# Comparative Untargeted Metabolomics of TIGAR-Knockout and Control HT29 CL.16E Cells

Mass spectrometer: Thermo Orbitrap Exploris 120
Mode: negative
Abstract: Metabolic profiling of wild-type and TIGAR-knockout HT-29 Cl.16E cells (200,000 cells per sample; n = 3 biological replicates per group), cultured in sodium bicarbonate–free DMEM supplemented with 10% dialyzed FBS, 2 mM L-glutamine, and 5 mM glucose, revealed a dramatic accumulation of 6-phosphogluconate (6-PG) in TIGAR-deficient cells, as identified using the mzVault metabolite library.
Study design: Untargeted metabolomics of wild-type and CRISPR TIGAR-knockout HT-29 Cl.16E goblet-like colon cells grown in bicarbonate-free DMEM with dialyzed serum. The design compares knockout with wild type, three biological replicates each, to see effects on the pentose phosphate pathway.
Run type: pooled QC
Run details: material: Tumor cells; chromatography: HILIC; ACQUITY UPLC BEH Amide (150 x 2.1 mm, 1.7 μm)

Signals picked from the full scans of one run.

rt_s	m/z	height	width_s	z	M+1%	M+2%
511	164.955	2.6e6	3	-	-	-
511	571.498	8.5e5	5	1	42	31
511	598.517	3.0e6	5	1	29	-
511	116.929	2.7e6	5	-	-	-
512	95.980	3.8e6	2	-	-	-
512	182.967	1.1e6	1	-	-	-
512	600.390	6.2e5	20	-	-	-
512	96.977	2.6e6	27	-	-	-
512	156.945	1.0e6	1	-	-	-
513	130.931	1.7e6	5	-	-	-
514	626.548	4.0e6	6	1	35	-
514	563.552	4.5e6	6	1	38	-
514	173.957	1.4e6	4	-	-	-
514	164.955	2.3e6	2	-	-	-
514	91.022	8.8e5	3	-	-	-
514	182.959	4.9e5	5	-	-	-
514	120.017	1.2e6	5	-	-	-
514	599.530	7.5e5	5	1	56	-
515	95.980	3.3e6	3	-	-	-
515	156.945	9.0e5	2	-	-	-
516	591.583	1.3e6	7	1	50	10
516	176.929	4.2e5	30	-	-	-
516	164.955	2.5e6	3	-	-	-
516	91.022	8.4e5	18	-	-	-
516	655.583	6.7e5	8	1	23	-
517	178.984	1.8e6	9	-	-	-
517	654.579	1.6e6	8	-	-	-
517	194.940	9.0e5	30	-	-	-
517	182.959	4.2e5	4	-	-	-
518	159.009	7.3e5	21	-	-	-
518	89.024	1.3e6	14	-	-	-
518	320.048	4.6e5	15	-	-	-
519	112.961	2.4e6	35	-	-	-
519	209.046	7.1e5	12	-	-	-
519	164.955	2.1e6	3	-	-	-
520	77.970	1.2e6	10	-	-	-
520	182.960	4.5e5	2	-	-	-
520	514.324	2.6e6	24	1	27	-
520	155.947	1.1e6	2	-	-	-
521	194.906	3.1e6	2	-	-	-
521	82.954	9.1e5	29	-	-	-
521	112.986	8.9e5	17	-	-	-
521	194.906	2.7e6	7	-	-	-
521	121.014	6.2e5	2	-	-	-
522	95.980	2.7e6	5	-	-	-
522	78.967	7.6e5	30	-	-	-
522	146.926	4.4e5	15	-	-	-
522	218.976	4.4e5	26	-	-	-
522	116.929	1.4e6	6	-	-	-
523	182.967	1.0e6	1	-	-	-
524	164.955	2.1e6	3	-	-	-
524	156.944	6.4e5	10	-	-	-
524	401.240	1.3e6	28	-	-	-
524	120.020	6.0e5	17	-	-	-
524	114.958	8.7e5	34	-	-	-
525	112.961	2.5e6	3	-	-	-
525	121.014	6.5e5	1	-	-	-
526	130.931	8.8e5	4	-	-	-
526	164.955	2.2e6	5	-	-	-
526	121.014	5.3e5	2	-	-	-
526	627.409	1.1e6	16	-	-	-
526	182.959	5.1e5	6	-	-	-
527	185.965	7.7e5	47	-	-	-
527	182.969	4.9e5	18	-	-	-
528	120.017	7.3e5	2	-	-	-
528	182.967	1.1e6	1	-	-	-
528	121.030	6.7e5	20	-	-	-
528	121.014	5.4e5	2	-	-	-
529	171.139	6.4e5	19	-	-	-
529	182.959	5.0e5	12	-	-	-
530	116.929	1.0e6	4	-	-	-
531	164.955	2.0e6	1	-	-	-
532	89.043	6.0e5	58	-	-	-
532	116.929	1.1e6	1	-	-	-
532	194.906	9.6e5	1	-	-	-
532	77.970	1.0e6	22	-	-	-
533	112.961	2.6e6	8	-	-	-
533	89.024	8.8e5	9	-	-	-
533	196.994	2.5e6	9	-	-	-
533	194.906	9.0e5	18	-	-	-
533	165.019	6.1e5	15	-	-	-
533	121.014	5.2e5	4	-	-	-
534	93.009	5.1e5	1	-	-	-
534	144.967	4.9e5	5	-	-	-
534	121.014	4.6e5	1	-	-	-
535	183.967	2.1e6	51	-	-	-
535	599.518	4.7e5	25	1	24	20
535	165.019	7.1e5	3	1	11	-
536	114.936	5.5e5	6	-	-	-
537	116.929	1.0e6	6	-	-	-
537	112.986	2.8e6	2	-	-	-
537	182.959	4.4e5	8	-	-	-
538	164.955	1.5e6	2	-	-	-
538	206.163	5.7e5	9	-	-	-
538	182.969	5.1e5	28	-	-	-
539	182.967	1.0e6	2	-	-	-
539	114.936	7.3e5	4	-	-	-
539	202.079	1.5e6	1	-	-	-
539	130.931	1.1e6	9	-	-	-
539	93.009	7.3e5	1	-	-	-
